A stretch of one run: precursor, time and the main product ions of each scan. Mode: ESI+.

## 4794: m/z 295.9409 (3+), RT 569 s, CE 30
       m/z       相対強度
  140.1438        999
  141.1469         66
  236.8775        119
  250.8947        111
  254.8884        103
  268.9033        104
  364.8375         62
  365.3337         46
  445.3739         54
  463.3837         59
  477.4041        112
  557.5048         58
  589.5269        117
  590.5272         56

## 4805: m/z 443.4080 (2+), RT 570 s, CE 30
       m/z       相対強度
  140.1438        999
  141.1474         78
  152.0570         36
  575.5081         50
  584.5168         42
  602.5255         86
  696.6322         65
  714.6571        125
  715.6570         71
  746.6868         74
  747.6627         44

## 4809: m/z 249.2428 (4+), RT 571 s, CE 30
       m/z       相対強度
  140.1438        999
  141.1469         74
  145.9668         48
  161.0965        127
  204.1398         86
  302.2794        127
  302.7834         57
  358.3421        166
  358.8448         66
  464.4167        223
  490.4359         44
  576.5440        130
  577.5432         52
  603.5601         73

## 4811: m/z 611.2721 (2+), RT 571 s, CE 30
       m/z       相対強度
   86.0968        999
  110.0715        159
  143.1186        133
  171.1129        238
  228.1340        474
  241.0752         82
  253.0941        132
  299.1727        119
  313.2237        122
  356.1005         88
  427.1436         87
  505.2046        137
  608.2173         83
  810.2945         81

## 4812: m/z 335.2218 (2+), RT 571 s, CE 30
       m/z       相対強度
   70.0661         49
   73.0296         74
   80.0549        128
   87.0450         54
   89.0603        999
  102.0678        159
  124.0806        121
  133.0862        700
  134.0895         50
  146.0940         54
  155.0995         95
  177.1123        169
  217.0624        171
  220.0422         88

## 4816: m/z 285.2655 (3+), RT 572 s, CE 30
       m/z       相対強度
   84.0812         34
  123.0802         45
  140.1439        999
  141.1468         81
  357.8278         89
  358.3296         40
  445.3747         78
  463.3855         99
  557.5082         84
  558.5049         34
  575.5125         86
  576.5177         31
  601.5260         31

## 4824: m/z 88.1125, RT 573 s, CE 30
       m/z       相対強度
   56.0505         43
   69.0706         36
   70.0661        999
   72.9987        121

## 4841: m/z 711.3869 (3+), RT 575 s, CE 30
       m/z       相対強度
  166.0503        365
  183.0766        849
  186.1237        569
  200.1037        999
  213.0877        345
  242.1514        346
  243.1337        414
  341.1465        474
  455.2151        342
  472.2424        742
  769.4160        381
  906.4847        381
 1104.6354        471
 1325.7446        323

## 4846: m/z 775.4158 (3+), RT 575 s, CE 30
       m/z       相対強度
  225.1217        929
  243.1337        589
  859.4237        810
  864.4368        623
  864.9187        550
  865.4276        278
  920.9684        898
  921.4705        966
  921.9739        332
  985.0142        999
  985.5131        859
  986.0090        543
 1041.5530        523
 1042.0591        591

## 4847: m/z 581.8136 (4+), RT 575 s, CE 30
       m/z       相対強度
  225.1214        625
  243.1338        692
  247.1303        335
  415.2086        286
  621.6779        241
  627.3444        999
  627.6727        659
  628.0166        405
  698.8644        402
  727.3767        235
  733.4050        254
  788.9073        353
  789.4120        292
  852.9382        241

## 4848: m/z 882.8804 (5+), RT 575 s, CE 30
       m/z       相対強度
  752.1041        183
  813.1365        172
  813.7967        139
  993.5743        358
  994.0814        339
  994.5571        215
 1127.1525        267
 1127.6598        235
 1128.1548        223
 1219.1859        702
 1219.7030        999
 1220.1771        552
 1220.6731        349
 1317.7611        286

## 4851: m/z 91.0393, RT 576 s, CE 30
       m/z       相対強度
   58.0344         61
   59.0308        396
   70.0661         96
   72.0817        999
   73.0466        197
   77.0416        200

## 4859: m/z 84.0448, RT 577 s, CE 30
       m/z       相対強度
   53.0031          7
   55.0551        186
   56.0502        170
   71.9530          8
   84.0453        999

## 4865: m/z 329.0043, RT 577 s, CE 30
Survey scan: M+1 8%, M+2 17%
       m/z       相対強度
   98.9844        999
  174.9929         90
  176.9901         36

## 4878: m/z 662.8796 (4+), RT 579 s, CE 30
       m/z       相対強度
  245.1853        296
  262.1205        243
  366.2091        507
  460.2211        316
  470.2495        509
  479.2580        286
  609.8204        714
  610.3301        477
  731.4091        999
  732.4264        253
  759.4110        884
  760.4270        307
  887.5233        461
 1087.6324        298

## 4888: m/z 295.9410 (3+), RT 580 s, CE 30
       m/z       相対強度
   70.6308         70
  140.1439        999
  141.1471        100
  236.8786        118
  250.8949        115
  254.8881        106
  268.9021        117
  364.8383         94
  445.3739         56
  463.3837         54
  477.4024         97
  557.5048         55
  575.5081         60
  589.5242        155

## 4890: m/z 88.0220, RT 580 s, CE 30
       m/z       相対強度
   56.0506         37
   69.0707         70
   70.0661        999
   72.9987         79

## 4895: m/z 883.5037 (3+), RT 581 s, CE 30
       m/z       相対強度
  185.1640        262
  245.1853        364
  538.7995        303
  609.8237        880
  610.3245        451
  659.3564        249
  659.8546        308
  731.4151        547
  759.4097        999
  760.4270        402
  887.5284        382
  939.5100        242
 1087.6324        465
 1200.7399        262

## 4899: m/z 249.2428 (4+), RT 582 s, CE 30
       m/z       相対強度
   69.9228        235
  140.1439        999
  141.1469        102
  161.0965        157
  204.1398        102
  302.2794        166
  302.7834         65
  358.3425        171
  358.8448         90
  464.4173        211
  465.4152         90
  576.5440        182
  577.5432         66
  603.5601         66

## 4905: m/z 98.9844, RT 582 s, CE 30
       m/z       相対強度
   53.0394          6
   55.0551         15
   70.0661          6
   71.0498         11
   81.0706         10
   83.0861         11
   98.9844        999

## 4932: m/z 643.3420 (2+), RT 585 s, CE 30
       m/z       相対強度
  129.1024        153
  130.0648         78
  155.0820         69
  159.0927         94
  169.1347        999
  183.1494         91
  197.1275        255
  211.1452         78
  216.1352        135
  312.1548        383
  630.3234         75
  774.3995         77
  861.4359         78
  970.4912         66

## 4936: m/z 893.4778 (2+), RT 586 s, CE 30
       m/z       相対強度
  185.1645        529
  213.1589        298
  270.1070        588
  389.1833        627
  417.1808        388
  635.3037        270
 1123.6449        999
 1124.6783        616
 1145.6095        635
 1146.6033        373
 1151.6674        620
 1152.6703        364
 1420.7587        320
 1539.8558        301

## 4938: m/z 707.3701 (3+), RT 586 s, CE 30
       m/z       相対強度
  180.1014        999
  201.1223        154
  251.1395        170
  272.0882        202
  290.0991        467
  385.1383        239
  403.1445        168
  516.2371        143
  828.4356        144
  935.4808        158
 1004.0554        144
 1007.5345        134
 1127.6217        138
 1377.7234        154

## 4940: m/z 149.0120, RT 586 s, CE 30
       m/z       相対強度
   63.0462        195
   84.9604        999
  121.0277        229
  131.0496        211

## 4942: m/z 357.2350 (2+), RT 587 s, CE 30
       m/z       相対強度
   73.0294         70
   80.0555        159
   86.0967        174
   87.0449         81
   89.0603        999
  102.0676        211
  124.0807        147
  133.0862        740
  146.0937         55
  155.0998         69
  177.1127        207
  199.1803        192
  245.1854         41
  263.0204         39

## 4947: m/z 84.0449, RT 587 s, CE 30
       m/z       相対強度
   55.0552        206
   56.0506        216
   56.9655          9
   67.0551          8
   71.9524          9
   84.0453        999

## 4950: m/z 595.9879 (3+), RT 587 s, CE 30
       m/z       相対強度
  136.0608        343
  154.8441        281
  185.1641        999
  213.1586        539
  216.0961        417
  270.1070        853
  389.1844        377
  494.6659        300
  544.9608        332
  780.4230        538
  899.4847        420
 1123.6459        545
 1321.1327        401
 1327.7156        379

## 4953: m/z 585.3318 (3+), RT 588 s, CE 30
       m/z       相対強度
  141.1023        275
  169.0972        518
  197.0910        258
  214.1188        999
  298.1403        380
  562.3047        467
  661.3684        371
  663.8759        386
  774.4608        434
  930.5276        662
  931.5583        361
 1029.6086        301
 1158.6672        244
 1229.7064        226

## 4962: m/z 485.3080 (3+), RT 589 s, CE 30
       m/z       相対強度
  120.0811        387
  129.1023        435
  199.1806        314
  409.7424        167
  529.3416        177
  540.1187        151
  556.3454        380
  557.3425        199
  589.3753        779
  590.3638        373
  688.4347        999
  689.4288        292
  801.5193        159
 1151.3702        153

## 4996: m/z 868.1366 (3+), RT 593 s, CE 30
       m/z       相対強度
  186.1239        250
  195.0757        247
  213.0878        240
  230.1143        999
  242.1514        353
  341.1453        597
  358.1752        579
  472.2388        775
  769.4294        245
 1005.5605        262
 1104.6355        477
 1105.6084        330
 1575.8451        215
 1576.8492        306

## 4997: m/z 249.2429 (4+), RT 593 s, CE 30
       m/z       相対強度
   71.7687         83
  140.1436        999
  141.1469         88
  161.0965        159
  179.1059         90
  197.1172        103
  215.1292        194
  302.2794         60
  358.3425        180
  358.8448         60
  464.4168        198
  465.4247         82
  576.5440        178
  603.5601         63

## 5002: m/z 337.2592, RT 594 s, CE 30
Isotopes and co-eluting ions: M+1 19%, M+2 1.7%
       m/z       相対強度
  203.0816         49
  292.2006        999
  293.2075         86

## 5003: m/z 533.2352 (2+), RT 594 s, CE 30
       m/z       相対強度
   86.0970        481
   87.0557        344
  114.0552        225
  133.0614        999
  136.0760        475
  159.0928        956
  187.0859        225
  231.0610        363
  244.1075        296
  248.0875        304
  329.1609        226
  357.1552        261
  358.1495        328
  542.2339        530

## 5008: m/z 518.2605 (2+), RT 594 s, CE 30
       m/z       相対強度
   72.0817        130
  129.1021        842
  130.0648        286
  132.0813        275
  136.0756        397
  159.0924        999
  170.0604        634
  226.1565        851
  260.1953        223
  285.0891        218
  357.2509        803
  358.2532        129
  400.1147        213
  535.1895        206

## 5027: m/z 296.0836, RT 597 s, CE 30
       m/z       相対強度
   58.0659        113
   59.0501         40
   70.8860         33
  140.1439         84
  237.0331         97
  255.0461         43
  278.0724        999
  279.0784         71
  296.0856        632

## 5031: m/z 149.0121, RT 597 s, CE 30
       m/z       相対強度
   81.9374        224
   84.9604        999
  121.0289        398

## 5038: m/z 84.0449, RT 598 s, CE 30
       m/z       相対強度
   53.0394          9
   55.0551        220
   56.0506        206
   56.9655          7
   71.9530         10
   84.0453        999

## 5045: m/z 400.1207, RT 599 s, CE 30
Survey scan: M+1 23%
       m/z       相対強度
   58.0663         80
  109.0656         34
  140.1423         32
  169.0868         33
  261.0206        638
  262.0240         53
  355.0649        999
  356.0694         95

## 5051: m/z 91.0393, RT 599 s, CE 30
       m/z       相対強度
   55.9750         40
   59.0308        416
   63.0249         32
   65.0394         47
   70.0661         95
   71.0038        102
   72.0816        999
   73.0465        304
   77.0416        166

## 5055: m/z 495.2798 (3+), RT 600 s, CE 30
       m/z       相対強度
  120.0810        999
  129.1022        533
  134.0453        285
  199.1806        128
  225.1217        153
  281.1141        116
  424.7589        219
  481.3046        122
  588.3690        187
  607.3184        116
  744.5507        118
  750.3847        160
  751.3799        150
  887.4283        262

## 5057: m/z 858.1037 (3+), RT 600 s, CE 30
       m/z       相対強度
  212.1028        279
  216.0998        315
  233.1638        999
  261.1617        682
  276.1345        768
  277.1189        539
  294.1429        273
  313.1512        229
  518.8160        355
  532.8239        191
  621.3831        313
  804.4758        300
 1064.6318        240
 1652.8896        208

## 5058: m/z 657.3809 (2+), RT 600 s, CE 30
       m/z       相対強度
  169.1329        737
  197.1277        757
  242.1479        218
  302.1704        611
  325.1871        291
  438.2747        323
  703.3898        225
  774.4608        261
  802.4587        419
  803.4598        263
  984.5908        999
  985.6203        450
 1012.5989        839
 1013.5980        236

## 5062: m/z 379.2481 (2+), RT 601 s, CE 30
       m/z       相対強度
   69.6662         59
   73.0296         64
   80.0549        139
   87.0449         66
   89.0603        999
   90.0636         32
  102.0678        182
  124.0808        108
  133.0862        733
  146.0940         48
  155.0975         79
  177.1128        211

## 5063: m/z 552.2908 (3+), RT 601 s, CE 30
       m/z       相対強度
  120.0816        999
  121.0854         67
  129.1029        211
  209.1405        101
  233.1639        385
  237.1346        200
  251.1506         94
  269.1621        504
  365.2275         63
  570.7970         61
  571.2858         62
  880.4142         68
  899.3769         96
  931.4169        107

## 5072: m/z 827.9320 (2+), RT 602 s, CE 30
       m/z       相対強度
  120.0815        274
  129.1027        826
  233.1637        301
  237.1340        392
  251.1512        174
  269.1619        999
  488.3144        150
  899.4065        287
  900.4065        137
  931.4222        175
 1030.4865        144
 1167.5375        171
 1287.6255        143
 1387.7203        134

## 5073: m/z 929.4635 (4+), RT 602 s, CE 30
       m/z       相対強度
  583.3656        270
  815.3623        390
  902.3998        999
  903.4119        575
 1001.4651        548
 1002.4879        373
 1056.5729        258
 1132.5219        775
 1133.4982        360
 1143.5911        317
 1167.0540        283
 1288.5898        621
 1289.5995        403
 1290.6104        304

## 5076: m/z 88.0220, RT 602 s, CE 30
       m/z       相対強度
   56.0507         37
   69.0706         61
   70.0661        999
   72.9987         79

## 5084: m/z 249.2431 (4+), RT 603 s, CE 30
       m/z       相対強度
  140.1437        999
  141.1469        121
  161.0965        185
  204.1398        136
  224.0269        116
  302.2794        132
  302.7834         85
  358.3425        148
  358.8448         90
  464.4168        193
  465.4247         93
  490.4359         80
  576.5440        175
  577.5432         94

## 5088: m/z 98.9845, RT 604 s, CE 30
       m/z       相対強度
   55.0551         12
   56.0502         10
   70.0656          8
   71.0498         14
   81.0706          8
   83.0861         17
   98.9844        999

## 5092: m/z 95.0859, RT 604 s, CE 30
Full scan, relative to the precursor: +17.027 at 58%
       m/z       相対強度
   55.0551        168
   67.0551        737
   68.0503        121
   93.0706        136
   95.0860        999

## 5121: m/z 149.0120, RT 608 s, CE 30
       m/z       相対強度
   84.9604        999
  121.0289        283

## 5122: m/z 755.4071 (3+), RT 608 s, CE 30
       m/z       相対強度
  172.0702        124
  235.1451        999
  236.1469        135
  263.1364        167
  285.1576        177
  368.1915        113
 1002.0366        120
 1030.5806        114
 1133.6067        212
 1134.6212        125
 1261.6866        124
 1503.8234        286
 1504.8217        169
 1505.8131        131

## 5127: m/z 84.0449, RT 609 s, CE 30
       m/z       相対強度
   53.0397          9
   55.0552        238
   56.0506        193
   84.0453        999

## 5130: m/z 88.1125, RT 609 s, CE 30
       m/z       相対強度
   56.0506         51
   70.0661        999
   72.9987         98

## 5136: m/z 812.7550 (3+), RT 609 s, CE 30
       m/z       相対強度
  191.0680        146
  214.1181        139
  227.0660        148
  235.1454        999
  236.1469        141
  263.1377        194
  301.1162        121
  319.1273        135
  368.1982        116
  618.4562        110
  894.9475        130
  904.4689        141
 1109.5615        149
 1305.6483        173

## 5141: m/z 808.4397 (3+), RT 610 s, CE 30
       m/z       相対強度
  183.1118        477
  225.1248        995
  229.1184        999
  243.1337        560
  913.9596        647
  914.4839        507
  958.5006        805
  970.4965        783
  970.9960        715
 1034.5420        909
 1035.0508        648
 1035.5564        465
 1075.0865        457
 1075.5883        440

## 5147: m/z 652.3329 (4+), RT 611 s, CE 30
       m/z       相対強度
  518.2775        999
  554.2701        695
  562.7812        794
  563.2796        474
  567.7694        399
  568.2702        516
  619.3138        605
  631.6612        431
  668.0158        287
  677.3486        634
  677.6808        708
  678.0120        545
  947.4795        507
 1211.5861        481

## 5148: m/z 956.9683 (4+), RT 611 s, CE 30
       m/z       相対強度
  329.1268        525
  844.4494        559
  901.4578        720
  902.4598        593
  993.9926        549
 1004.5079        802
 1028.5438        417
 1051.5098        416
 1108.0905        406
 1109.0356        637
 1117.0657        999
 1117.5616        929
 1118.0579        524
 1118.5898        805

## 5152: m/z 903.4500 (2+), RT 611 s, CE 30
       m/z       相対強度
  129.1027        999
  242.1512        124
  337.2232        226
  355.2351        168
 1277.6050        367
 1278.6001        248
 1279.5933         91
 1364.6238        175
 1365.6335        123
 1451.6735        517
 1452.6708        386
 1453.6752        148
 1564.7400        126
 1565.7354        118

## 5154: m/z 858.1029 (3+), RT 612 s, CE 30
       m/z       相対強度
  199.1779        355
  212.1028        384
  216.0990        214
  276.1385        219
  313.1553        999
  314.1575        179
  423.2021        177
  445.2846        234
  917.5605        236
  918.5630        202
 1257.3623        213
 1319.7672        209
 1561.8649        330
 1624.8883        228

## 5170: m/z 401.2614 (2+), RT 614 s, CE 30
       m/z       相対強度
   73.0289         74
   80.0550        198
   87.0450         79
   89.0604        999
   90.0636         33
   97.7363         36
  102.0677        184
  111.0731         39
  124.0807        168
  133.0864        682
  146.0940         63
  155.0984         79
  175.0961         33
  177.1130        241

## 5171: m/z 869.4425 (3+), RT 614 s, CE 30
       m/z       相対強度
  518.2775        786
  554.2722        750
  562.7806        609
  563.2805        630
  619.3177        279
  619.8296        364
  761.3999        522
  983.5538        311
 1183.6400        397
 1211.5861        294
 1254.6603        424
 1341.6854        999
 1342.7148        561
 1343.6884        317

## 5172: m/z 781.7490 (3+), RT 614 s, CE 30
       m/z       相対強度
  265.1205        603
  293.1118        806
  313.1512        332
  548.2941        318
  710.3950        415
  710.8981        499
  745.9205        383
  859.4488        426
  859.9509        411
  868.4565        696
  868.9664        773
  869.4526        460
 1178.6692        999
 1179.6719        633

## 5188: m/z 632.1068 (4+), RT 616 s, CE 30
       m/z       相対強度
  197.1277        270
  298.1396        525
  562.2899        732
  661.3666        685
  663.8737        489
  664.3805        414
  744.4156        285
  774.4397        506
  775.4632        244
  930.5305        999
  931.5315        395
 1029.6049        383
 1326.7488        565
 1327.7561        402

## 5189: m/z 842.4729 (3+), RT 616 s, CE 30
       m/z       相対強度
  283.1771        230
  298.1392        362
  562.2917        348
  661.3678        266
  744.4153        280
  774.4562        298
  857.4958        227
  930.5294        784
  931.5262        310
  958.5308        376
 1029.6045        224
 1326.7484        999
 1327.7576        637
 1328.7222        233

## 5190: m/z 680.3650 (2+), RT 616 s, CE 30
       m/z       相対強度
  129.1023         82
  157.1335        225
  185.1282        433
  215.1022         93
  302.1000         86
  388.2250         83
  455.2520         89
  775.4492        999
  776.4474        223
  961.5069        285
  962.5118        105
 1076.5405        288
 1077.5652         92
 1175.6093        133

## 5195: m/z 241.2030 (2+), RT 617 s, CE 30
       m/z       相対強度
   58.0659        999
   81.0705        136
   84.0812         75
  113.0601        258
  121.1009         74
  123.1176        374
  140.1439        106
  177.1287         98
  183.1024         77
  195.1374         67
  223.1328         71
  241.2033        442
  342.2664        919
  343.2656        138

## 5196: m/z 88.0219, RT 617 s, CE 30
       m/z       相対強度
   56.0506         32
   69.0707         67
   70.0661        999
   72.9987         94

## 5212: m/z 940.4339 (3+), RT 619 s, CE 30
       m/z       相対強度
  944.4442        311
 1001.9742        999
 1002.4831        854
 1002.9621        490
 1003.4831        221
 1116.0374        456
 1116.5325        493
 1117.0309        326
 1158.5573        253
 1202.0540        224
 1202.5555        340
 1281.0771        242
 1294.5818        272
 1295.1116        298

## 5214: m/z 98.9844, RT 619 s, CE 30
       m/z       相対強度
   55.0551          9
   58.0298          7
   69.0341          6
   70.0656          7
   71.0498         10
   83.0861         12
   98.9844        999

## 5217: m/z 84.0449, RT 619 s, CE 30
       m/z       相対強度
   53.0394         10
   55.0551        203
   56.0506        187
   56.9655         10
   67.0551          6
   71.9524         12
   84.0453        999

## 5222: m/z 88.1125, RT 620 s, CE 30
       m/z       相対強度
   56.0505         41
   70.0661        999
   72.9987         96

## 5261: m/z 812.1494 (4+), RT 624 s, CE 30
       m/z       相対強度
  247.1303        557
  341.1465        502
  679.8463        504
  705.3754        418
  722.8763        425
  826.0659        399
  886.4260        577
  896.7784        647
  916.4542        385
  939.4553        561
  939.7831        384
 1044.4950        375
 1082.5410        999
 1229.6244        475

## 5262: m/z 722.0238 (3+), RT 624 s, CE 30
       m/z       相対強度
  187.0714        409
  201.1250        603
  213.0878        511
  247.1304        998
  276.1734        999
  341.1465        603
  363.2037        636
  916.4543        454
 1031.4912        674
 1044.5272        573
 1118.5192        430
 1243.5646        613
 1761.9596        412
 1863.9706        429

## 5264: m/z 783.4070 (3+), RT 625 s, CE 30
       m/z       相対強度
  197.1278        473
  201.0871        330
  243.1336        999
  272.0877        414
  277.1199        267
  290.0983        497
  385.1367        427
  403.1409        555
  516.2350        420
  935.9930        302
  957.0092        324
  957.5139        337
  971.0033        568
  971.5179        516

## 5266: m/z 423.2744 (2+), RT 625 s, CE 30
       m/z       相対強度
   70.2976         50
   73.0294         68
   80.0555        126
   87.0450         87
   89.0603        999
   90.0636         44
   97.0653         37
  102.0677        121
  124.0809         91
  131.0709         52
  133.0862        672
  155.0984         54
  177.1128        193
  632.5960         36

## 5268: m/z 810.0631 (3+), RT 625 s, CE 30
       m/z       相対強度
  197.1277        460
  201.0871        356
  243.1336        999
  272.0882        453
  277.1160        273
  290.0990        472
  303.1384        222
  385.1383        392
  403.1411        540
  516.2260        453
  926.4824        235
  962.0021        283
  962.5117        259
 1100.5725        249

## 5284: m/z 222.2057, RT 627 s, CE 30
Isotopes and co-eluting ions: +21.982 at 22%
       m/z       相対強度
   57.0708        316
   58.0659        720
   80.9510        315
   95.0862        314
  108.0093        298
  121.0997        312
  123.0815        388
  149.0231        999
  161.0965        430
  163.1107        611
  177.1265        930
  178.1234        625
  204.1371        575
  207.0306        356

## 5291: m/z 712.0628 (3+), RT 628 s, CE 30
       m/z       相対強度
  173.0917        534
  186.1237        498
  197.0911        974
  201.0871        482
  215.1022        851
  228.1353        611
  240.1341        498
  268.1302        999
  286.1385        685
  415.1840        707
  810.9761        536
  860.5012        424
  925.5203        434
 1280.7294        439

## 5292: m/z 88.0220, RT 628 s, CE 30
       m/z       相対強度
   56.0506         40
   69.0707         51
   70.0661        999
   72.9987         92

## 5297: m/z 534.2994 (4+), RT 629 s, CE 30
       m/z       相対強度
  173.0917        999
  197.0909        574
  201.1223        757
  228.1343        590
  230.1509        524
  240.1341        828
  268.1306        761
  276.1560        545
  397.1698        699
  562.3173        444
  640.8702        486
  697.4124        457
  810.9640        525
 1095.6028        523

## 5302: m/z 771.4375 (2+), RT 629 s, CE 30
       m/z       相対強度
  169.1345        919
  197.1273        937
  211.1447        170
  302.1694        999
  903.4968        197
  931.5133        376
 1002.5894        592
 1003.5851        281
 1030.5616        515
 1031.5667        272
 1212.7252        851
 1213.7267        546
 1240.7194        477
 1241.7172        319

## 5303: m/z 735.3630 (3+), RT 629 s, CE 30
       m/z       相対強度
  209.0919        611
  216.0990        386
  226.1183        999
  246.1458        424
  359.1551        442
  733.2920        360
  814.3878        673
  814.8974        515
  849.9456        325
 1184.6449        329
 1211.5862        406
 1324.6921        397
 1341.6803        677
 1342.7115        473

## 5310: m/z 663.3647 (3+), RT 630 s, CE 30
       m/z       相対強度
  169.0977        411
  197.0920        231
  214.1184        999
  298.1400        619
  496.2511        218
  781.4340        249
  796.3951        612
  797.3949        213
  895.4755        415
 1008.5612        426
 1009.5438        257
 1164.6318        632
 1165.6508        343
 1263.7280        284

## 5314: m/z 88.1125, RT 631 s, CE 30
       m/z       相対強度
   56.0506         34
   69.0706         32
   70.0661        999
   72.9987        114

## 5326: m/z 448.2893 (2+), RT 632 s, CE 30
       m/z       相対強度
   70.0661        999
   86.0969        453
  132.1016        200
  169.1344        194
  197.1279        133
  328.2227         70
  455.2715        251
  540.3581        308
  541.3590         66
  568.3614        794
  569.3660        176
  736.4921        205
  737.4911         57
  764.4807         58

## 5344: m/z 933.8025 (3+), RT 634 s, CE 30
       m/z       相対強度
  235.1448        999
  253.1179        486
  257.1606        112
  263.1371        210
  285.1580        148
  302.0999        188
  368.1915        130
  434.2044        124
 1059.5762        113
 1181.6340        113
 1274.6649        131
 1275.1398        109
 1786.9130        151
 1787.8447        143

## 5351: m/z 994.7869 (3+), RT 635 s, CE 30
       m/z       相対強度
  944.4502        398
 1001.9756        932
 1002.4855        999
 1002.9638        913
 1116.0396        457
 1116.5314        669
 1117.0270        603
 1117.5262        362
 1158.5548        404
 1202.0431        349
 1202.5599        487
 1231.0570        336
 1295.1038        421
 1295.5940        381

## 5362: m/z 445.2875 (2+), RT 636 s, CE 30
       m/z       相対強度
   73.0656         43
   80.0549        148
   87.0450        103
   88.0761         48
   89.0603        999
   97.0653         50
  102.0675        136
  124.0804        153
  133.0862        716
  134.0895         42
  146.0940         62
  155.0984         69
  169.0868         45
  177.1127        235

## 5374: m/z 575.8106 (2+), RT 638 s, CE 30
       m/z       相対強度
   84.0819        134
   86.0968        359
  120.0809        943
  129.1023        147
  175.1092        159
  249.1244        899
  277.1202        999
  341.1831        382
  470.2424        176
  488.2501        281
  559.3195        117
  587.3175        349
  686.3900        227
  877.4341        105

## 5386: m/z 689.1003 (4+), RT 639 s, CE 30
       m/z       相対強度
  287.1492        330
  627.8052        378
  628.2999        352
  636.3082        727
  636.8087        469
  641.8055        490
  665.3348        999
  666.3437        346
  681.0197        334
  726.3680        779
  726.7048        701
  727.0376        382
 1089.0649        319
 1211.5847        346

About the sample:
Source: Homo sapiens
MS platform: Agilent 6545 QTOF
Preparation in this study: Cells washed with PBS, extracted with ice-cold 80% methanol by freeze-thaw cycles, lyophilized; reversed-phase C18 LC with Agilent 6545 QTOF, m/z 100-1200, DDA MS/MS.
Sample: extract: 80% methanol; material: breast cancer cells; strain: MDA-MB-231; genotype: control (empty vector); chromatography: Reversed phase; Agilent InfityLab Poroshell 120 SB-C18 (100 x 2.1mm, 2.7um)
Dataset: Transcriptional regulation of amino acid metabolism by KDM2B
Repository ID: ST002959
